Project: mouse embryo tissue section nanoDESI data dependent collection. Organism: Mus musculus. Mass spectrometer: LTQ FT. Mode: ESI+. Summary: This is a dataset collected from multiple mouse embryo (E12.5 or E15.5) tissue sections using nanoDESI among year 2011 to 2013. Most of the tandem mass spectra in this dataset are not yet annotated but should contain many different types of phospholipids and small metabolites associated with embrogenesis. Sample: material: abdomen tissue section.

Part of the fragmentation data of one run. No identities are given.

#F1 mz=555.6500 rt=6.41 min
527.2902 ... 100 | 528.2358 ... 24 | 451.2737 ... 12 | 498.2497 ... 11
305.1450 ... 7 | 430.1892 ... 6 | 511.2948 ... 4 | 496.2816 ... 4
483.2493 ... 4 | 499.3822 ... 4 | 537.4291 ... 4 | 452.3185 ... 4
497.1325 ... 3 | 465.1273 ... 3 | 413.2797 ... 3 | 437.9483 ... 3
522.2683 ... 2 | 484.3097 ... 2

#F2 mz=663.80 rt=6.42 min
607.3904 ... 100 | 551.4184 ... 47 | 413.2006 ... 44 | 635.3850 ... 39
605.3717 ... 32 | 546.1029 ... 26 | 594.8190 ... 25 | 608.5409 ... 24
636.3613 ... 23 | 647.3875 ... 22 | 546.9333 ... 22 | 537.9802 ... 21
544.9530 ... 21 | 603.3110 ... 21 | 536.8375 ... 20 | 616.8940 ... 20
604.3000 ... 19 | 548.0815 ... 17

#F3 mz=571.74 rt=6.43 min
502.9323 ... 100 | 539.3613 ... 87 | 454.9171 ... 81 | 543.2869 ... 68
497.0932 ... 63 | 458.6805 ... 62 | 498.2714 ... 61 | 439.0344 ... 59
513.4470 ... 59 | 525.3517 ... 56 | 542.2513 ... 54 | 552.5703 ... 53
510.3724 ... 52 | 509.3760 ... 51 | 527.4885 ... 49 | 452.9644 ... 48
524.3578 ... 47 | 538.5631 ... 44

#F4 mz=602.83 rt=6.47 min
574.2726 ... 100 | 528.1365 ... 96 | 498.2605 ... 48 | 543.4782 ... 31
529.2664 ... 30 | 530.3024 ... 27 | 484.1732 ... 25 | 477.2123 ... 23
575.2971 ... 21 | 482.0808 ... 20 | 430.2867 ... 19 | 384.2946 ... 14
544.5990 ... 13 | 512.1037 ... 13 | 556.4540 ... 13 | 352.1677 ... 12
531.3674 ... 12 | 533.9722 ... 12

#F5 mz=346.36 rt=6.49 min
164.0159 ... 100 | 288.0692 ... 96 | 199.9598 ... 55 | 176.0601 ... 39
328.2169 ... 33 | 313.3590 ... 21 | 327.0602 ... 19 | 286.0200 ... 17
214.0845 ... 16 | 272.0046 ... 15 | 287.0874 ... 14 | 133.9964 ... 14
242.1416 ... 13 | 329.2127 ... 11 | 277.1740 ... 11 | 285.1416 ... 11
301.1273 ... 10 | 254.2341 ... 10

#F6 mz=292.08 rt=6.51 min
159.0657 ... 100 | 176.0827 ... 30 | 120.1068 ... 22 | 234.9646 ... 19
275.0900 ... 17 | 247.2708 ... 16 | 233.0976 ... 14 | 237.0846 ... 13
273.1067 ... 11 | 274.1045 ... 11 | 278.2650 ... 11 | 114.8518 ... 10
259.1946 ... 9 | 231.0331 ... 9 | 134.8762 ... 8 | 217.0755 ... 7
180.8577 ... 7 | 263.0763 ... 7

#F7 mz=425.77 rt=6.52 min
408.0857 ... 100 | 362.0199 ... 24 | 409.1016 ... 21 | 378.2047 ... 16
380.1865 ... 15 | 376.0464 ... 11 | 334.0360 ... 6 | 379.2182 ... 5
367.2723 ... 5 | 365.2244 ... 5 | 363.1282 ... 5 | 308.9460 ... 5
381.1839 ... 4 | 377.1898 ... 4 | 356.8922 ... 4 | 366.3350 ... 3
348.1863 ... 3 | 299.0008 ... 3

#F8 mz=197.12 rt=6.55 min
152.1410 ... 100 | 139.0320 ... 87 | 122.9992 ... 67 | 164.9887 ... 52
179.0114 ... 48 | 110.9559 ... 41 | 137.9579 ... 30 | 150.0692 ... 27
161.9662 ... 23 | 112.9031 ... 19 | 179.8861 ... 15 | 161.0148 ... 15
127.1329 ... 15 | 152.8335 ... 14 | 151.0387 ... 14 | 178.1205 ... 8
82.9295 ... 8 | 124.9795 ... 8

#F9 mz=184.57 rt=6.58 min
124.9590 ... 100 | 155.9620 ... 37 | 154.9702 ... 26 | 138.1120 ... 17
86.0282 ... 10 | 127.1391 ... 7 | 128.0712 ... 5 | 152.1628 ... 4
166.0216 ... 2 | 125.9987 ... 2 | 82.9168 ... 1

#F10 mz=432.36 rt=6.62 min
403.1943 ... 100 | 405.1624 ... 47 | 312.3447 ... 19 | 404.2126 ... 18
359.2838 ... 18 | 311.2946 ... 18 | 375.2926 ... 13 | 387.3129 ... 12
402.4557 ... 11 | 327.0874 ... 11 | 373.1623 ... 8 | 415.2890 ... 8
317.1254 ... 8 | 262.1185 ... 7 | 195.1841 ... 7 | 413.3040 ... 6
261.0672 ... 5 | 306.2283 ... 5

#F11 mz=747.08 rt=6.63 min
703.5146 ... 100 | 687.6257 ... 22 | 463.3281 ... 16 | 686.3699 ... 15
727.6937 ... 15 | 688.7124 ... 13 | 714.3527 ... 12 | 605.5903 ... 12
728.6825 ... 12 | 481.2465 ... 11 | 713.5741 ... 10 | 386.2666 ... 10
659.6308 ... 9 | 623.6775 ... 9 | 633.9218 ... 9 | 715.3254 ... 8
622.5764 ... 8 | 729.9845 ... 7

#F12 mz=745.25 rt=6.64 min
685.2457 ... 100 | 621.5814 ... 78 | 628.0707 ... 42 | 632.2465 ... 41
676.0433 ... 41 | 685.8970 ... 40 | 686.8611 ... 40 | 716.2365 ... 39
626.0167 ... 38 | 669.7705 ... 34 | 725.6821 ... 26 | 683.8821 ... 26
461.3375 ... 25 | 738.8018 ... 21 | 717.3759 ... 21 | 701.6864 ... 21
677.7576 ... 20 | 731.1962 ... 20

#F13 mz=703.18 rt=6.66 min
701.4937 ... 100 | 669.6173 ... 91 | 645.3884 ... 82 | 643.5793 ... 74
656.9926 ... 65 | 585.9729 ... 63 | 641.6530 ... 62 | 587.0861 ... 57
685.5094 ... 56 | 642.5773 ... 54 | 451.1660 ... 54 | 671.5629 ... 49
644.3682 ... 47 | 670.6851 ... 45 | 656.1093 ... 38 | 585.0054 ... 38
635.6536 ... 38 | 635.0055 ... 38

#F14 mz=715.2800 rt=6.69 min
655.3336 ... 100 | 654.2325 ... 37 | 656.4197 ... 36 | 657.4228 ... 32
696.3123 ... 31 | 697.3667 ... 21 | 671.6012 ... 19 | 690.7077 ... 16
645.9186 ... 16 | 668.8054 ... 16 | 713.5774 ... 15 | 670.7415 ... 12
531.4346 ... 12 | 598.0765 ... 12 | 629.7784 ... 11 | 603.1366 ... 11
677.6010 ... 11 | 702.7682 ... 11

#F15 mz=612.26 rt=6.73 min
579.4070 ... 100 | 593.5044 ... 63 | 553.4791 ... 46 | 594.6003 ... 41
552.1628 ... 33 | 582.3755 ... 30 | 566.6190 ... 26 | 595.6065 ... 26
601.8891 ... 25 | 551.3171 ... 25 | 356.2901 ... 22 | 495.1892 ... 20
568.4163 ... 18 | 484.0670 ... 17 | 523.3013 ... 17 | 575.5331 ... 17
565.5448 ... 17 | 493.1443 ... 16

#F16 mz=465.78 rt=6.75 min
305.1704 ... 100 | 447.3270 ... 64 | 448.4639 ... 41 | 405.2322 ... 38
397.2255 ... 36 | 407.3104 ... 36 | 419.2809 ... 20 | 376.1366 ... 18
433.3627 ... 18 | 406.0675 ... 17 | 421.2672 ... 15 | 429.1871 ... 14
329.0111 ... 14 | 340.1653 ... 14 | 446.4451 ... 14 | 408.3737 ... 13
353.1404 ... 12 | 338.1561 ... 12

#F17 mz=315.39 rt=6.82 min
297.3033 ... 100 | 187.0592 ... 74 | 269.2719 ... 70 | 247.0929 ... 62
271.0933 ... 62 | 135.0697 ... 57 | 298.3035 ... 49 | 283.2486 ... 46
256.7878 ... 38 | 279.3302 ... 37 | 202.8694 ... 37 | 270.0650 ... 36
170.0174 ... 33 | 272.0288 ... 31 | 259.0576 ... 29 | 181.0284 ... 28
199.8994 ... 27 | 267.3029 ... 27

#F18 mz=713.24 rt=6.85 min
653.4293 ... 100 | 695.6768 ... 86 | 694.6203 ... 77 | 654.4167 ... 60
655.5140 ... 55 | 693.6889 ... 55 | 652.5312 ... 47 | 679.5305 ... 42
651.4175 ... 32 | 669.5734 ... 32 | 343.2657 ... 22 | 681.4545 ... 22
667.9500 ... 22 | 508.2480 ... 21 | 676.4702 ... 21 | 627.9011 ... 20
696.9021 ... 20 | 601.1945 ... 20

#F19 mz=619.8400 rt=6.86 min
601.5947 ... 100 | 600.6670 ... 82 | 559.4585 ... 72 | 560.4128 ... 62
558.6486 ... 41 | 587.5499 ... 33 | 573.6171 ... 32 | 575.4347 ... 27
602.7177 ... 25 | 561.0856 ... 24 | 583.7115 ... 23 | 461.2522 ... 20
471.7889 ... 20 | 531.6416 ... 20 | 572.4343 ... 19 | 561.7558 ... 18
507.1382 ... 17 | 544.7631 ... 16

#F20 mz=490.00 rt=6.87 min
471.4824 ... 100 | 431.3401 ... 88 | 457.3495 ... 54 | 429.2163 ... 45
472.6707 ... 35 | 470.8353 ... 29 | 430.6820 ... 27 | 445.3380 ... 26
446.3036 ... 21 | 342.1078 ... 20 | 415.3091 ... 19 | 343.1610 ... 19
371.2136 ... 17 | 401.2722 ... 17 | 433.1971 ... 17 | 387.1914 ... 16
444.3191 ... 14 | 443.2300 ... 13

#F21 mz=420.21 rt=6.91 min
345.1750 ... 100 | 391.1765 ... 90 | 392.1952 ... 45 | 346.2595 ... 17
393.1701 ... 11 | 315.2093 ... 10 | 347.2921 ... 9 | 294.2407 ... 5
321.3577 ... 5 | 361.2354 ... 3 | 293.2672 ... 3 | 329.1230 ... 3
363.2849 ... 2 | 387.1446 ... 2 | 389.2311 ... 2 | 318.2672 ... 2
372.9582 ... 2 | 394.2659 ... 2

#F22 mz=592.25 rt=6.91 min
560.0839 ... 100 | 518.2790 ... 55 | 546.2922 ... 45 | 573.6325 ... 23
532.3389 ... 19 | 545.3854 ... 16 | 549.4055 ... 16 | 531.3810 ... 14
548.7413 ... 11 | 533.3882 ... 11 | 517.4447 ... 11 | 509.2764 ... 11
342.2012 ... 8 | 204.1042 ... 8 | 574.6212 ... 8 | 534.1467 ... 7
354.2120 ... 7 | 411.2978 ... 6

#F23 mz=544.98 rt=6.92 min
516.2173 ... 100 | 470.1723 ... 43 | 517.2402 ... 43 | 485.2952 ... 21
440.1824 ... 17 | 472.2382 ... 12 | 471.2131 ... 10 | 543.4736 ... 9
419.1705 ... 8 | 518.2974 ... 7 | 486.2878 ... 6 | 442.1918 ... 5
441.2356 ... 5 | 305.1671 ... 3 | 526.2963 ... 3 | 454.2053 ... 3
488.2870 ... 3 | 473.2668 ... 3

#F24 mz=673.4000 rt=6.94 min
613.3451 ... 100 | 614.3811 ... 36 | 390.1891 ... 27 | 615.3931 ... 24
389.0685 ... 23 | 489.4079 ... 8 | 305.2034 ... 7 | 654.6147 ... 7
655.5850 ... 6 | 604.5940 ... 5 | 391.2773 ... 5 | 616.2628 ... 4
662.1957 ... 4 | 556.1472 ... 4 | 656.6772 ... 4 | 653.4420 ... 4
598.4322 ... 3 | 641.3762 ... 3

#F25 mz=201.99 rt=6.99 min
184.1517 ... 100 | 159.0645 ... 75 | 140.9067 ... 74 | 107.9941 ... 58
169.0062 ... 43 | 185.0323 ... 33 | 112.0833 ... 24 | 172.9445 ... 16
62.9880 ... 15 | 62.0277 ... 14 | 144.8124 ... 13 | 175.1130 ... 13
134.1508 ... 12 | 87.9128 ... 11 | 90.9649 ... 11 | 82.9908 ... 9
157.8150 ... 8 | 187.1614 ... 8

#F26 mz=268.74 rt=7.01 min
95.0780 ... 100 | 109.0191 ... 95 | 211.1229 ... 89 | 122.8972 ... 75
208.0319 ... 67 | 236.2299 ... 55 | 250.1946 ... 43 | 179.1013 ... 40
209.9944 ... 38 | 150.8804 ... 37 | 237.0580 ... 34 | 82.0446 ... 34
169.8977 ... 25 | 252.0620 ... 25 | 241.2206 ... 24 | 149.9253 ... 24
183.0977 ... 23 | 135.9353 ... 21

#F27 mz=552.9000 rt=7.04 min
509.2273 ... 100 | 510.2599 ... 22 | 483.9488 ... 19 | 484.8910 ... 18
506.0702 ... 15 | 435.9099 ... 15 | 535.3759 ... 13 | 427.0584 ... 13
519.3774 ... 13 | 436.9791 ... 12 | 507.2023 ... 12 | 411.2864 ... 12
494.2480 ... 11 | 495.2420 ... 11 | 493.2781 ... 11 | 463.2985 ... 10
426.1150 ... 10 | 441.1219 ... 9

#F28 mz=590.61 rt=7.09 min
573.4055 ... 100 | 572.6411 ... 95 | 571.5276 ... 90 | 521.7804 ... 86
545.4689 ... 82 | 531.3634 ... 82 | 532.2735 ... 73 | 530.3751 ... 72
544.3598 ... 65 | 557.3804 ... 63 | 529.4578 ... 61 | 478.2134 ... 61
547.3931 ... 56 | 559.5192 ... 46 | 473.5721 ... 42 | 533.5583 ... 39
543.5211 ... 38 | 517.2947 ... 34

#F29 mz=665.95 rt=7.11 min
608.4355 ... 100 | 607.4906 ... 34 | 552.3042 ... 29 | 647.5143 ... 24
646.6227 ... 22 | 634.4611 ... 22 | 596.8913 ... 21 | 553.2903 ... 20
633.4081 ... 20 | 606.3730 ... 19 | 636.3576 ... 18 | 551.3007 ... 16
605.3139 ... 16 | 648.5432 ... 15 | 609.5129 ... 15 | 637.4111 ... 14
620.1392 ... 13 | 645.5439 ... 13

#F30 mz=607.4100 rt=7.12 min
551.4048 ... 100 | 495.1595 ... 97 | 547.3850 ... 79 | 548.3237 ... 66
549.4187 ... 66 | 589.4019 ... 65 | 538.8992 ... 64 | 563.3817 ... 61
588.4510 ... 61 | 329.3391 ... 60 | 574.4182 ... 51 | 560.5587 ... 49
546.4420 ... 48 | 575.4818 ... 41 | 459.1576 ... 38 | 561.4934 ... 36
531.3533 ... 35 | 538.0862 ... 35

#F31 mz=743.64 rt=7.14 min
683.4072 ... 100 | 684.5492 ... 36 | 715.3683 ... 33 | 601.4536 ... 24
711.5496 ... 23 | 669.1826 ... 17 | 606.6544 ... 15 | 699.6736 ... 15
631.1534 ... 15 | 674.5699 ... 15 | 696.7558 ... 15 | 725.3820 ... 14
685.6305 ... 14 | 695.0740 ... 13 | 724.3372 ... 13 | 591.5004 ... 12
673.9056 ... 12 | 617.3309 ... 12

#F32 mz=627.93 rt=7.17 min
568.6630 ... 100 | 569.5212 ... 85 | 559.0295 ... 73 | 570.4175 ... 70
610.4869 ... 66 | 609.5742 ... 64 | 583.5793 ... 56 | 582.3688 ... 54
343.2990 ... 51 | 581.1013 ... 51 | 559.9708 ... 44 | 480.1646 ... 43
567.5309 ... 42 | 595.3403 ... 41 | 512.1378 ... 38 | 510.0782 ... 36
608.9313 ... 35 | 501.2471 ... 33

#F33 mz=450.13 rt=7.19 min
391.3126 ... 100 | 346.3782 ... 58 | 337.2275 ... 56 | 417.2749 ... 32
431.3259 ... 31 | 377.2934 ... 24 | 419.2046 ... 23 | 332.9629 ... 22
381.2550 ... 22 | 392.3116 ... 21 | 389.2157 ... 20 | 418.2598 ... 14
393.1634 ... 14 | 432.2656 ... 14 | 338.2123 ... 14 | 390.1984 ... 14
403.1592 ... 13 | 414.1853 ... 13

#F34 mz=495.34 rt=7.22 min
439.3070 ... 100 | 437.2476 ... 43 | 463.3899 ... 41 | 383.0905 ... 38
477.4073 ... 37 | 476.4744 ... 29 | 382.1572 ... 26 | 435.1468 ... 26
376.9895 ... 24 | 347.0526 ... 22 | 481.3571 ... 21 | 440.3698 ... 20
381.3812 ... 20 | 436.1818 ... 19 | 426.8538 ... 18 | 462.3243 ... 16
467.3957 ... 16 | 407.5026 ... 16

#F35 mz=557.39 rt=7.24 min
528.1965 ... 100 | 530.2620 ... 49 | 387.2236 ... 46 | 498.2592 ... 23
529.2435 ... 22 | 512.2458 ... 18 | 320.2547 ... 17 | 499.3025 ... 16
484.2347 ... 13 | 539.2843 ... 13 | 452.2333 ... 11 | 433.4159 ... 9
497.3039 ... 7 | 440.1808 ... 7 | 486.3080 ... 6 | 540.3430 ... 6
306.1602 ... 6 | 431.4023 ... 6

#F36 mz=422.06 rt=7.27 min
363.3304 ... 100 | 318.3716 ... 80 | 321.1893 ... 52 | 403.2939 ... 24
364.2782 ... 19 | 361.2300 ... 19 | 389.2785 ... 15 | 305.1094 ... 14
146.9442 ... 12 | 377.2518 ... 10 | 375.3687 ... 10 | 365.2204 ... 9
322.2501 ... 8 | 221.1420 ... 8 | 126.0722 ... 8 | 347.1327 ... 7
295.0678 ... 7 | 333.2867 ... 7

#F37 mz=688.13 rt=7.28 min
629.4647 ... 100 | 627.4424 ... 85 | 628.7888 ... 77 | 669.2677 ... 40
505.3644 ... 35 | 670.5654 ... 35 | 668.2442 ... 31 | 655.6055 ... 31
561.2587 ... 28 | 656.5915 ... 26 | 673.5498 ... 26 | 640.8538 ... 25
650.9641 ... 23 | 562.2457 ... 23 | 527.2946 ... 22 | 660.7978 ... 22
618.8925 ... 21 | 552.1562 ... 19

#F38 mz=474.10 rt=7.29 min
305.2643 ... 100 | 455.3499 ... 79 | 415.2400 ... 60 | 441.3130 ... 60
456.4050 ... 45 | 357.0349 ... 38 | 429.2564 ... 38 | 414.2487 ... 33
413.2740 ... 31 | 361.1760 ... 27 | 430.2672 ... 25 | 355.0763 ... 23
442.3194 ... 22 | 416.1423 ... 21 | 457.4449 ... 19 | 406.2355 ... 18
371.1760 ... 17 | 358.0385 ... 17

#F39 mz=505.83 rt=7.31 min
487.3507 ... 100 | 447.3548 ... 95 | 461.1887 ... 70 | 445.2502 ... 53
473.4260 ... 53 | 486.2439 ... 42 | 446.3041 ... 36 | 389.1057 ... 36
488.4952 ... 31 | 429.2697 ... 29 | 443.4225 ... 28 | 448.3258 ... 27
390.0222 ... 23 | 387.9590 ... 22 | 381.2117 ... 22 | 386.8220 ... 19
431.5211 ... 19 | 421.3507 ... 15

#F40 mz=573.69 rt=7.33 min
528.3342 ... 100 | 515.5108 ... 95 | 555.4511 ... 76 | 513.1448 ... 67
457.0148 ... 52 | 504.7555 ... 48 | 541.5132 ... 45 | 527.0234 ... 41
461.1640 ... 37 | 554.5450 ... 33 | 463.2732 ... 32 | 311.3077 ... 29
537.2519 ... 29 | 487.8776 ... 28 | 545.4460 ... 25 | 454.9312 ... 22
441.2272 ... 22 | 497.4871 ... 22

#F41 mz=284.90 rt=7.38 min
253.2001 ... 100 | 169.9307 ... 83 | 159.1270 ... 65 | 158.1165 ... 62
256.2365 ... 59 | 267.2106 ... 56 | 227.1416 ... 54 | 266.1141 ... 52
268.1890 ... 44 | 238.0350 ... 38 | 166.8653 ... 36 | 211.1048 ... 33
182.0560 ... 33 | 165.9689 ... 29 | 242.9687 ... 29 | 254.1762 ... 28
223.9876 ... 26 | 257.1988 ... 23

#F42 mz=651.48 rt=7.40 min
591.7120 ... 100 | 633.5376 ... 100 | 632.5768 ... 81 | 619.4135 ... 80
582.8787 ... 74 | 614.4357 ... 68 | 534.0958 ... 68 | 534.9213 ... 61
593.3493 ... 57 | 531.9331 ... 54 | 592.5923 ... 53 | 538.7566 ... 52
537.8752 ... 52 | 533.2018 ... 52 | 590.6514 ... 51 | 622.3788 ... 50
604.7642 ... 49 | 525.5443 ... 49

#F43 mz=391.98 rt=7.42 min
374.1008 ... 100 | 333.1365 ... 30 | 266.0891 ... 25 | 149.0331 ... 23
280.1376 ... 19 | 375.1465 ... 16 | 265.1726 ... 14 | 332.0818 ... 13
334.0855 ... 13 | 264.0969 ... 11 | 257.0740 ... 11 | 335.1517 ... 9
373.1754 ... 8 | 278.9435 ... 8 | 167.0800 ... 7 | 359.2833 ... 7
267.0711 ... 7 | 281.1368 ... 7

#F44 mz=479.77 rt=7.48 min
421.1869 ... 100 | 447.4641 ... 98 | 460.7319 ... 88 | 461.4418 ... 78
419.2781 ... 75 | 367.0328 ... 47 | 405.0983 ... 42 | 446.6932 ... 36
411.0694 ... 36 | 404.1387 ... 36 | 363.1440 ... 35 | 388.7607 ... 32
333.2025 ... 31 | 462.2948 ... 27 | 361.0986 ... 23 | 390.4365 ... 23
420.1509 ... 23 | 391.3151 ... 22

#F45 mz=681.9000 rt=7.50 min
652.3867 ... 100 | 612.9094 ... 48 | 653.3539 ... 43 | 662.6517 ... 41
663.5980 ... 40 | 568.4191 ... 33 | 555.2168 ... 32 | 623.2462 ... 29
664.3909 ... 28 | 570.1588 ... 28 | 569.2292 ... 28 | 651.5637 ... 28
621.3010 ... 26 | 624.2450 ... 25 | 649.1982 ... 24 | 591.0385 ... 24
650.4470 ... 23 | 635.0543 ... 22

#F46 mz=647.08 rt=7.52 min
587.6381 ... 100 | 586.6569 ... 77 | 534.0658 ... 73 | 579.2653 ... 72
628.6625 ... 66 | 629.5156 ... 66 | 627.7423 ... 66 | 578.1000 ... 48
535.1005 ... 48 | 614.2800 ... 42 | 615.4155 ... 41 | 589.2694 ... 41
588.5198 ... 41 | 520.4756 ... 35 | 601.1186 ... 35 | 613.4486 ... 33
390.6744 ... 33 | 555.9190 ... 33

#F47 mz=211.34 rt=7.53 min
193.1093 ... 100 | 179.0240 ... 78 | 165.1905 ... 49 | 167.1407 ... 29
183.1200 ... 24 | 98.9406 ... 23 | 97.9568 ... 19 | 155.0340 ... 17
194.1944 ... 17 | 169.1821 ... 16 | 112.0980 ... 16 | 109.0492 ... 15
134.1149 ... 13 | 182.2246 ... 12 | 85.0038 ... 12 | 170.0869 ... 11
139.0087 ... 11 | 184.1207 ... 10

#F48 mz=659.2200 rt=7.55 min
641.3933 ... 100 | 599.4269 ... 72 | 640.6688 ... 45 | 546.2257 ... 42
627.5732 ... 38 | 642.4452 ... 31 | 657.5161 ... 30 | 600.3100 ... 29
613.3998 ... 29 | 547.1804 ... 26 | 601.4463 ... 25 | 569.1749 ... 23
639.6769 ... 22 | 590.0641 ... 22 | 531.1261 ... 19 | 612.1841 ... 17
615.4734 ... 17 | 597.4818 ... 17

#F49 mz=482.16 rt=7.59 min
463.1599 ... 100 | 413.1622 ... 89 | 423.0338 ... 70 | 369.0272 ... 52
421.1998 ... 45 | 464.5206 ... 41 | 414.2191 ... 41 | 355.1462 ... 40
449.2141 ... 35 | 370.0283 ... 31 | 335.1602 ... 29 | 406.4984 ... 28
424.2615 ... 28 | 334.0540 ... 27 | 361.0416 ... 26 | 311.1293 ... 26
341.0526 ... 21 | 392.0680 ... 21

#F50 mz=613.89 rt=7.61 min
555.2676 ... 100 | 331.1798 ... 92 | 556.2607 ... 38 | 502.0903 ... 31
595.3308 ... 28 | 545.1003 ... 27 | 305.1727 ... 27 | 596.3559 ... 23
501.1361 ... 22 | 581.3549 ... 21 | 554.0416 ... 21 | 569.3157 ... 18
553.0573 ... 17 | 444.0279 ... 15 | 309.2783 ... 14 | 485.0716 ... 14
580.4967 ... 14 | 552.2721 ... 14

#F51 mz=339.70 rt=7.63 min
322.1023 ... 100 | 192.1089 ... 47 | 281.1159 ... 18 | 169.9986 ... 15
307.2318 ... 12 | 280.0569 ... 10 | 191.1315 ... 9 | 279.2166 ... 8
282.1100 ... 8 | 303.2787 ... 6 | 208.0059 ... 6 | 213.9139 ... 6
295.1138 ... 6 | 251.1520 ... 5 | 293.2119 ... 5 | 174.9302 ... 5
228.1259 ... 4 | 185.9944 ... 4

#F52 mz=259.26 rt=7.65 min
198.9012 ... 100 | 242.1960 ... 62 | 200.0652 ... 55 | 241.2535 ... 42
164.9985 ... 42 | 215.0462 ... 41 | 220.2237 ... 41 | 201.1397 ... 38
212.1633 ... 35 | 191.1670 ... 34 | 231.0548 ... 31 | 196.2461 ... 30
156.9415 ... 24 | 132.8625 ... 17 | 133.8404 ... 17 | 244.2531 ... 17
162.9632 ... 15 | 167.9373 ... 15

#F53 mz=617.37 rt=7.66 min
557.2145 ... 100 | 558.2599 ... 53 | 559.2634 ... 16 | 599.3075 ... 12
598.1725 ... 7 | 543.2618 ... 6 | 504.4599 ... 5 | 600.3843 ... 4
503.5684 ... 3 | 359.8758 ... 3 | 526.1056 ... 3 | 570.2103 ... 3
585.5327 ... 3 | 571.1490 ... 3 | 601.3623 ... 3 | 469.1678 ... 3
544.2625 ... 2 | 481.1394 ... 2

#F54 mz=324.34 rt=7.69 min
306.3445 ... 100 | 305.1909 ... 92 | 214.0121 ... 70 | 265.2342 ... 59
177.1134 ... 49 | 249.1243 ... 46 | 235.2335 ... 37 | 291.2864 ... 37
135.1504 ... 35 | 267.1711 ... 34 | 255.0070 ... 32 | 251.2184 ... 32
209.1531 ... 31 | 193.1714 ... 29 | 178.0703 ... 28 | 307.2448 ... 27
277.2365 ... 27 | 292.1971 ... 27

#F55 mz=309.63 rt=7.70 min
263.2471 ... 100 | 281.1860 ... 77 | 291.1841 ... 54 | 251.0034 ... 50
277.1883 ... 43 | 221.0686 ... 26 | 262.3076 ... 25 | 292.2370 ... 22
280.2705 ... 20 | 136.9557 ... 17 | 249.2520 ... 15 | 234.9636 ... 15
184.0159 ... 14 | 138.0726 ... 12 | 278.1927 ... 12 | 234.2501 ... 11
237.1994 ... 11 | 236.1354 ... 9

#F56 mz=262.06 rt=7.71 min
149.9755 ... 100 | 134.9430 ... 65 | 243.2184 ... 39 | 203.2185 ... 28
229.1208 ... 24 | 201.2239 ... 24 | 164.0439 ... 22 | 244.1759 ... 20
234.1069 ... 18 | 135.9643 ... 16 | 204.2029 ... 16 | 164.8482 ... 13
194.1263 ... 12 | 191.2108 ... 9 | 218.1615 ... 9 | 113.0771 ... 9
188.1056 ... 7 | 186.2249 ... 7

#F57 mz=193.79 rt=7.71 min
175.0041 ... 100 | 166.1023 ... 71 | 135.0622 ... 38 | 176.1071 ... 38
147.1521 ... 33 | 149.1077 ... 23 | 126.0919 ... 21 | 177.0321 ... 17
150.0195 ... 16 | 134.0706 ... 12 | 174.0220 ... 10 | 165.0459 ... 9
178.1916 ... 9 | 77.0984 ... 9 | 132.8890 ... 7 | 95.0322 ... 6
58.0609 ... 6 | 164.0593 ... 5

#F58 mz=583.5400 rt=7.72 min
525.3065 ... 100 | 565.1893 ... 73 | 539.3525 ... 67 | 470.3521 ... 61
262.1892 ... 49 | 550.6340 ... 48 | 536.3538 ... 47 | 457.2323 ... 46
345.1793 ... 44 | 261.1840 ... 42 | 554.3530 ... 39 | 564.2950 ... 36
524.3903 ... 34 | 514.4113 ... 32 | 551.5671 ... 31 | 522.2056 ... 30
471.2378 ... 30 | 493.3127 ... 29

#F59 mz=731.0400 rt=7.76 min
711.6687 ... 100 | 671.7406 ... 98 | 670.3680 ... 98 | 701.3337 ... 91
712.5763 ... 58 | 702.4196 ... 47 | 669.3495 ... 38 | 618.0082 ... 34
699.4506 ... 33 | 655.3181 ... 30 | 657.2841 ... 28 | 656.3569 ... 28
697.6010 ... 27 | 473.4982 ... 24 | 563.2360 ... 24 | 642.2402 ... 23
475.4594 ... 22 | 698.6971 ... 22

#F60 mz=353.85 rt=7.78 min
206.1234 ... 100 | 335.3015 ... 51 | 321.3331 ... 40 | 295.2267 ... 40
325.7562 ... 32 | 284.9666 ... 27 | 208.0679 ... 25 | 293.1396 ... 23
265.2455 ... 20 | 207.0513 ... 17 | 235.1930 ... 13 | 147.0251 ... 11
336.2813 ... 10 | 223.1295 ... 10 | 200.1160 ... 10 | 307.1101 ... 10
317.1994 ... 9 | 181.1203 ... 9
